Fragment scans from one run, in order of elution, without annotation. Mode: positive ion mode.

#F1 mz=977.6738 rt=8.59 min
977.674 100
976.162 3
976.119 3
975.718 5
974.744 3
974.672 5
974.622 4
974.579 5
974.142 3
973.702 6
973.641 7
949.623 2
917.557 3
778.513 5
753.023 2
543.872 2
333.223 2
309.279 4
232.124 2
227.201 8
165.088 2
89.061 3

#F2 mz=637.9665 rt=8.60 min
637.965 100
636.457 39
635.469 84
635.399 41
634.407 42
603.392 32
530.319 31
480.337 36
411.362 47
382.023 37
378.346 32
374.376 40
367.376 41
351.219 33
311.294 49
272.200 93
243.174 78
231.193 33
215.127 33
214.153 55
173.153 88
115.111 59

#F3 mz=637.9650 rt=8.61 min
637.962 97
636.462 37
636.436 25
636.391 24
635.928 29
635.485 34
635.443 51
635.405 28
629.963 35
629.451 21
629.255 24
427.248 21
385.185 21
383.212 24
301.220 27
272.200 34
243.179 47
214.153 45
185.130 32
173.153 62
117.090 39
115.111 100

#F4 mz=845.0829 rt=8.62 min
845.081 100
843.576 19
843.107 8
842.591 11
842.564 11
842.102 3
842.063 3
842.005 3
841.566 14
841.484 3
763.011 3
759.500 3
758.506 3
687.484 3
424.060 4
401.271 3
382.193 3
283.265 4
235.157 4
229.156 4
171.141 3
99.080 6

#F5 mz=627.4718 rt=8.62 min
625.040 12
624.444 14
624.034 100
503.359 11
429.280 19
387.272 26
369.265 12
347.275 15
301.216 19
289.242 17
272.198 32
243.175 70
233.176 14
231.195 36
215.161 11
214.156 97
185.133 61
174.159 22
173.154 100
117.090 22
115.111 42
81.031 62

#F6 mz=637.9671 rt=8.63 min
637.960 66
636.404 39
635.522 25
635.482 31
634.441 54
630.930 29
629.956 32
601.439 25
427.303 28
400.821 21
385.234 33
383.223 30
331.207 31
301.215 30
272.196 68
214.157 48
173.155 26
157.113 28
117.090 46
115.110 100
103.109 21
81.040 25

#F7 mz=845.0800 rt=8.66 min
845.082 100
843.574 30
843.490 3
843.369 3
843.060 5
842.614 9
842.081 3
841.622 6
841.560 10
841.016 2
840.501 3
778.547 3
645.420 2
587.359 2
543.359 3
539.383 3
417.210 3
317.214 2
316.981 4
309.273 6
282.292 2
194.088 3

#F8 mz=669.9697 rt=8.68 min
669.965 100
667.484 10
667.444 17
666.448 7
581.719 9
503.356 7
497.443 8
496.356 7
451.375 7
417.263 7
411.392 7
345.209 7
337.201 7
309.285 9
301.110 8
231.191 9
214.157 10
210.122 7
185.067 8
179.066 7
157.102 8
109.103 9

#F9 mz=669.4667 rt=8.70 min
669.463 100
667.948 4
667.778 2
667.495 5
667.445 6
667.412 4
666.982 5
666.927 2
666.437 5
665.926 2
648.451 2
588.411 2
454.328 2
439.302 2
412.374 3
311.287 3
253.091 2
240.176 2
173.153 4
151.146 2
133.085 3
116.075 2

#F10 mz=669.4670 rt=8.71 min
669.466 100
667.940 5
667.493 6
667.014 3
666.979 3
666.468 1
666.421 2
658.470 3
640.445 1
505.346 1
321.237 1
309.274 1
301.222 3
283.258 1
283.168 1
243.186 2
233.173 1
214.154 5
185.132 2
175.134 1
173.154 1
108.083 1

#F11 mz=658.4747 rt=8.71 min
656.481 13
655.480 20
638.603 17
504.366 12
503.365 14
427.308 19
371.242 15
309.277 16
301.243 14
272.701 33
272.196 23
243.181 25
231.195 42
214.157 51
185.134 100
175.137 11
173.152 78
117.087 19
116.115 14
115.111 66
99.081 17
81.030 35

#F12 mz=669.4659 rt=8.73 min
669.465 100
667.946 1
667.493 4
667.425 1
666.986 7
666.768 1
666.441 2
658.443 1
610.059 1
497.393 1
412.250 1
331.207 1
283.265 1
272.195 1
233.168 1
221.141 1
215.169 1
214.155 3
190.903 1
185.134 3
173.150 2
115.112 1

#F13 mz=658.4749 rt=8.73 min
655.500 12
429.281 19
412.370 11
411.355 20
372.239 10
369.254 10
330.237 16
301.720 11
289.239 10
272.696 18
272.198 35
243.176 46
233.172 14
231.196 24
215.158 14
214.157 100
185.135 60
175.133 17
173.153 59
117.093 29
115.111 37
81.031 24

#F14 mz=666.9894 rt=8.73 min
666.992 91
665.469 47
664.960 54
664.647 39
664.462 49
663.925 40
663.459 100
628.187 35
367.276 40
358.365 43
309.292 50
309.133 38
302.222 31
300.271 32
272.699 75
243.175 52
222.142 32
214.145 36
173.152 87
117.093 50
115.115 75
81.029 49

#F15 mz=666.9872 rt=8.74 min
666.996 82
665.463 49
664.941 73
664.526 34
664.442 48
663.907 27
663.473 62
646.270 30
466.380 24
413.268 33
339.244 24
301.220 71
272.203 36
255.839 32
250.272 24
243.176 44
231.191 27
214.157 100
193.117 24
173.153 24
115.112 56
81.033 40

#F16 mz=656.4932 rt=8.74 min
653.415 19
543.378 13
487.320 28
445.306 12
430.288 10
429.283 29
411.360 12
371.232 14
369.264 13
311.211 16
301.216 25
272.197 34
243.178 53
233.177 22
231.195 46
214.155 100
185.133 81
174.155 18
173.154 99
117.091 27
115.110 77
81.031 24

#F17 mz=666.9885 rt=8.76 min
666.984 100
665.460 27
664.465 18
663.462 39
663.409 19
660.474 17
658.973 38
658.487 15
304.011 16
301.225 19
272.197 27
267.182 16
243.176 53
233.177 21
214.156 43
185.137 40
184.074 16
173.155 34
117.089 24
115.110 48
81.030 15

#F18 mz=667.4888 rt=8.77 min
667.496 100
665.644 24
665.454 42
664.436 26
659.508 14
658.983 13
658.466 14
330.241 17
301.717 14
301.214 22
243.189 14
228.127 14
214.150 30
175.132 21
173.162 24
117.091 19
115.114 38
101.092 13

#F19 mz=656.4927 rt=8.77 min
654.442 20
601.430 9
543.391 8
487.325 23
429.286 8
427.299 8
411.358 13
371.240 13
311.226 10
301.215 14
289.239 15
272.196 28
243.177 37
233.175 14
231.192 28
214.156 100
185.133 56
174.156 19
173.154 86
117.091 33
115.111 44
81.032 32

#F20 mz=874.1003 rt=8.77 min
874.104 100
872.600 31
872.148 7
872.093 8
871.622 29
871.078 19
870.732 5
870.639 7
870.570 11
870.069 23
791.524 4
790.530 12
788.509 4
787.521 4
769.052 4
709.450 4
621.410 4
506.454 5
373.221 4
367.194 5
309.283 10
227.203 6

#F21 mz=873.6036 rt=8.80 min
873.601 100
871.623 7
871.580 11
871.202 3
871.089 8
870.658 5
870.579 10
870.071 27
869.879 4
869.571 13
869.048 4
791.023 8
790.937 3
788.518 3
785.960 3
441.361 3
310.288 4
309.274 5
307.265 4
255.233 3
133.088 3
117.091 4

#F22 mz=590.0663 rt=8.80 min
590.065 100
588.552 50
588.437 16
588.329 10
587.695 11
587.552 93
587.460 15
587.417 25
587.375 13
576.577 15
475.180 11
447.424 11
302.218 11
264.274 12
255.249 14
254.176 12
215.151 10
197.086 15
186.122 10
175.131 14
173.010 9
107.078 10

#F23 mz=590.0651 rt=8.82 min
590.062 100
588.556 44
588.430 11
587.551 73
587.470 9
587.420 49
586.883 8
566.687 10
438.291 8
411.365 8
311.283 11
307.302 10
307.190 14
281.287 13
242.185 11
239.165 7
233.181 11
231.071 7
222.150 10
145.103 8
97.067 8
95.052 11

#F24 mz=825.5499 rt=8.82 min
825.543 100
824.023 18
823.611 19
823.543 30
823.506 19
822.990 11
822.630 17
822.526 14
822.034 20
821.573 14
588.386 10
435.699 10
359.238 11
309.278 35
307.262 12
294.190 19
259.847 9
217.110 14
209.116 10
133.085 17
101.060 21
87.051 10

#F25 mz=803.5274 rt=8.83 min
803.534 100
801.558 70
801.359 12
800.523 21
800.036 22
799.532 23
755.505 13
746.683 11
735.468 11
707.475 11
692.461 11
688.424 11
654.839 13
445.232 11
323.263 11
312.262 11
310.283 10
309.278 33
233.182 10
215.131 15
177.110 13
122.102 13

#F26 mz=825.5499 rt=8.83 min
825.546 100
824.028 13
823.545 40
823.059 20
822.559 23
822.529 20
821.606 20
821.554 26
747.000 16
746.486 15
694.438 21
369.208 13
328.115 13
313.216 15
310.283 15
307.255 19
285.004 15
255.233 13
239.121 12
131.070 16
101.061 42
89.058 15

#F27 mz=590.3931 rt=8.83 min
590.402 62
588.546 59
588.409 16
587.898 6
587.548 100
587.446 6
584.786 7
556.417 6
525.351 7
517.015 8
435.275 7
391.167 9
342.719 7
334.210 9
319.187 6
307.185 10
264.877 7
229.103 9
204.146 9
177.148 8
135.124 8
117.090 6

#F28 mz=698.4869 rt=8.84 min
698.486 100
696.982 16
696.946 9
696.513 12
696.448 16
696.405 12
695.982 8
695.581 8
695.528 16
695.493 8
695.440 15
695.123 7
694.452 9
687.991 8
615.402 7
417.231 9
309.278 7
283.252 11
233.170 7
222.093 7
108.088 7
81.072 7

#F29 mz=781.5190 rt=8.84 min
781.514 100
780.008 17
779.669 11
779.501 52
778.618 11
778.488 15
778.028 12
777.550 10
717.540 10
698.992 9
658.400 9
595.100 9
399.750 9
355.059 10
335.241 9
323.248 15
310.285 9
309.282 22
307.265 10
287.126 10
247.241 9
177.129 11

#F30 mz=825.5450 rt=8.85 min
825.541 100
824.034 15
823.543 25
823.424 8
823.060 7
822.607 13
822.536 16
822.474 8
821.629 15
821.576 9
764.580 7
744.477 10
429.281 7
337.907 9
337.241 8
309.281 14
307.263 12
255.226 10
177.122 7
171.138 8
117.095 13
101.060 14

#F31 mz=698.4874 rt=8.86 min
698.487 100
696.986 6
696.960 4
696.836 3
696.562 5
696.516 8
696.446 7
695.970 6
695.788 5
695.557 4
695.519 5
695.497 5
694.467 4
656.274 3
309.284 4
307.261 4
301.220 4
284.266 4
283.263 4
261.192 3
186.152 3
117.095 3

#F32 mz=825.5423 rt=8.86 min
825.543 100
824.026 13
823.979 11
823.641 10
823.555 26
823.242 15
823.058 20
822.578 21
822.530 11
822.073 11
821.596 11
821.516 15
786.898 10
746.482 11
738.003 12
325.261 11
309.275 34
283.263 16
236.145 11
188.137 10
185.121 10
101.058 17

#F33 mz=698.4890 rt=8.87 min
698.486 100
696.948 1
696.507 4
696.452 2
696.007 9
695.892 2
695.455 4
644.420 2
593.170 1
563.390 1
309.281 2
307.263 3
303.233 1
297.759 2
283.261 1
272.196 2
262.201 1
209.083 1
175.135 2
173.166 3
101.099 1
81.031 2

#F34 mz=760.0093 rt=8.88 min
760.006 100
758.000 24
757.551 25
757.499 18
757.018 7
756.494 17
689.858 11
657.448 8
503.291 8
502.281 10
349.771 7
310.281 9
309.276 17
307.258 13
283.260 7
255.232 8
233.177 11
183.214 10
175.111 10
130.083 7
123.042 9
117.093 9

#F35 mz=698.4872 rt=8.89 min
698.487 100
696.954 1
696.601 1
696.521 4
696.457 1
696.014 6
695.524 1
695.469 3
695.407 2
681.499 1
417.221 1
359.767 1
309.276 1
283.268 2
245.225 1
243.177 1
231.207 1
214.151 1
208.912 1
185.135 2
175.133 1
115.114 1

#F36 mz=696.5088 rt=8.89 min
696.509 95
694.559 22
694.520 48
694.469 95
693.965 100
693.621 23
693.461 63
692.462 41
682.534 24
668.847 23
559.374 23
508.313 22
446.844 24
429.283 25
371.244 50
309.279 48
307.260 29
243.179 41
205.133 20
203.186 22
173.153 29
115.076 22

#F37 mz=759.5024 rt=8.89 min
759.501 100
757.982 11
757.525 27
757.482 18
757.010 8
756.606 5
756.471 9
756.005 7
755.486 7
755.153 6
729.562 6
706.135 6
671.970 5
403.241 5
323.249 5
309.281 29
308.268 10
307.262 9
283.263 7
137.124 6
133.084 7
117.090 5

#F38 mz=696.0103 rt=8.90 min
696.013 46
694.469 35
693.968 100
693.888 14
693.682 16
693.462 85
693.404 13
692.507 17
692.463 22
687.997 13
603.387 12
459.292 12
431.270 12
399.278 15
330.237 15
309.281 20
307.260 31
287.120 16
175.133 12
173.153 18
137.142 12
97.079 12

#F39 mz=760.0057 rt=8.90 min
760.009 100
758.497 39
757.994 9
757.757 8
757.578 6
757.527 19
757.400 6
756.489 17
752.562 6
501.281 7
476.335 6
464.303 6
412.360 6
390.257 6
323.261 8
309.278 18
307.259 19
306.673 6
301.217 6
289.258 6
166.126 10
109.101 6

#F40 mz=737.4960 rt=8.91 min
737.493 100
735.983 11
735.566 6
735.481 18
734.992 15
734.556 11
734.013 6
733.497 9
723.962 6
717.892 5
698.878 5
485.289 6
479.333 6
361.272 5
348.227 5
309.277 23
307.249 7
172.994 6
171.097 5
149.019 5
142.129 5
117.093 5

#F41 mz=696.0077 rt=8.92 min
696.001 53
694.466 57
693.962 56
693.818 12
693.464 100
693.109 13
692.963 15
692.466 18
684.221 10
505.327 16
420.795 13
309.279 13
307.267 12
283.266 11
231.195 10
214.153 24
190.901 10
177.110 10
174.159 11
173.154 34

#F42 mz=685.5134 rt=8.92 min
683.563 8
683.493 9
681.946 8
601.420 13
487.318 13
429.278 9
427.307 11
371.242 10
369.255 9
301.218 27
272.197 34
243.173 31
233.174 15
231.194 15
214.156 100
185.133 42
175.131 9
174.157 14
173.154 62
117.091 12
115.110 62
81.031 29

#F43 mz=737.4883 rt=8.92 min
737.494 100
735.975 12
735.522 17
735.479 14
735.390 6
734.526 9
733.547 7
683.482 7
647.577 6
483.385 9
483.271 6
389.214 7
312.294 8
310.288 10
309.285 12
307.262 12
307.236 7
292.279 6
175.130 6
162.133 7
149.131 6
117.091 11

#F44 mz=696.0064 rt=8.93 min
696.004 51
694.471 34
693.964 98
693.463 100
692.959 12
692.816 9
687.995 9
506.366 6
330.235 17
309.278 13
302.205 7
301.218 16
272.701 9
272.197 13
245.227 14
243.180 11
233.169 10
214.156 19
190.901 10
175.130 8
117.092 8
115.112 10

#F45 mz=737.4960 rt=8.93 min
737.492 100
735.549 9
735.504 15
735.106 6
734.979 11
734.714 5
734.473 10
511.847 5
503.832 8
333.198 6
325.270 6
311.293 16
309.278 24
307.261 6
283.275 6
283.157 5
245.044 5
226.960 6
133.069 5
125.086 5
109.091 6
89.060 7

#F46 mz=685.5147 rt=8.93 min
685.512 11
683.464 9
675.461 7
429.281 15
401.234 8
371.239 7
309.278 12
307.261 9
301.216 16
272.704 8
272.199 16
243.175 50
233.175 19
231.194 21
214.154 100
185.135 72
175.132 14
173.153 52
117.092 22
115.113 41
101.096 9
81.030 24

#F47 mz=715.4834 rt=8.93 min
715.481 100
713.950 8
713.569 8
713.500 21
712.988 13
711.487 10
310.281 9
309.279 42
307.719 11
307.262 20
283.245 9
265.254 10
231.196 8
228.778 8
214.150 8
185.135 13
173.157 17
157.129 12
115.111 15
99.082 11
97.056 9
87.045 12

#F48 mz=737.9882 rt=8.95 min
737.994 100
736.486 61
735.983 15
735.509 20
735.471 15
735.001 12
734.480 17
716.540 9
667.151 10
627.402 9
579.372 11
537.828 11
475.318 10
323.259 12
310.283 18
309.283 38
307.263 18
262.253 15
224.175 12
137.133 15
117.090 8
96.092 9

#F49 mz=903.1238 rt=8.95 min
903.122 100
901.513 7
901.142 9
900.651 8
900.605 7
900.156 4
899.588 5
899.082 5
816.029 6
758.482 5
741.494 5
712.993 4
527.417 4
393.230 6
352.235 5
259.147 4
219.128 5
215.142 8
201.111 4
188.139 5
157.127 6
113.132 4

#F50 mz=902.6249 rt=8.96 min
902.621 100
901.022 6
900.647 15
900.147 11
900.101 7
899.634 12
899.578 8
889.831 5
871.526 4
847.587 3
827.057 4
733.464 4
599.441 5
561.375 3
466.677 4
410.295 4
409.278 4
310.287 5
273.195 4
221.152 7
175.130 5
146.976 4

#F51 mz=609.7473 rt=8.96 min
609.748 100
607.451 6
598.112 7
594.870 7
593.469 6
591.735 6
591.235 8
584.185 7
369.344 6
313.179 6
297.236 8
295.143 9
254.184 6
247.164 7
240.152 6
199.093 6
196.111 7
181.086 8
177.162 8
149.097 8
147.116 7
118.099 8

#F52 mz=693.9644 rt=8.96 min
693.972 100
692.454 57
691.970 25
691.500 28
691.453 23
675.404 13
665.894 12
621.363 13
485.345 16
479.243 14
470.309 14
309.286 17
307.280 26
263.239 14
255.225 16
247.251 14
243.175 28
186.124 18
173.152 34
117.094 15
115.111 17

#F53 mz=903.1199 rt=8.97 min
903.123 100
901.285 4
901.134 5
900.612 8
900.166 4
899.710 4
899.620 5
899.136 3
868.597 3
866.998 4
847.546 3
815.538 4
763.352 3
738.486 3
636.490 3
526.686 3
414.294 2
284.270 3
271.207 3
233.171 3
133.086 3
117.092 3

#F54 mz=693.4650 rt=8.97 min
693.463 100
691.950 14
691.846 17
691.479 22
690.978 10
690.487 11
689.974 15
603.408 11
485.332 14
330.741 10
323.088 16
310.277 15
308.230 11
307.269 16
286.175 14
225.189 10
214.158 37
173.152 35
125.098 10
115.113 17
87.039 10
81.027 11

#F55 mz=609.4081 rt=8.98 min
609.409 100
607.399 6
607.316 7
606.670 6
606.408 10
589.481 4
570.565 4
438.924 4
421.283 4
314.285 5
313.144 4
309.345 5
293.167 4
280.262 5
273.095 5
269.142 6
244.167 4
177.092 4
175.132 5
166.127 5
82.947 4
81.032 6

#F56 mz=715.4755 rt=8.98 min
715.477 100
713.909 6
713.735 8
713.510 7
713.455 15
713.353 8
712.504 6
711.471 7
533.309 6
394.286 6
387.249 7
336.729 6
310.284 8
309.281 26
307.264 13
259.157 8
253.862 6
244.156 6
233.177 7
197.104 6
175.129 8
173.157 10

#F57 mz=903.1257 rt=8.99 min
903.119 100
901.612 21
901.141 8
901.090 7
900.657 7
900.596 5
900.135 4
899.615 5
899.581 5
899.116 3
895.295 3
887.974 3
824.543 4
758.495 3
737.487 3
395.272 3
323.267 3
310.282 3
307.257 3
225.105 3
166.060 3
162.111 3

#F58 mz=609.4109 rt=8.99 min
609.414 100
607.478 9
607.410 9
606.542 6
586.903 5
583.397 4
524.342 6
504.315 5
498.962 5
467.805 5
354.272 6
351.331 5
329.161 7
310.318 5
208.134 5
204.151 5
197.096 6
185.115 5
179.100 8
145.105 5
127.063 4
81.028 4

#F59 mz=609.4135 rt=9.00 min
609.414 100
607.770 3
607.426 7
607.394 3
607.276 4
606.905 6
606.378 7
557.875 5
514.215 3
387.237 5
298.273 4
267.842 4
267.180 6
260.239 4
244.165 5
235.160 3
233.172 4
217.194 4
204.153 3
175.140 4
157.100 4
156.092 3

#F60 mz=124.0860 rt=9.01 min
124.087 100
84.057 1
83.059 2
82.069 1
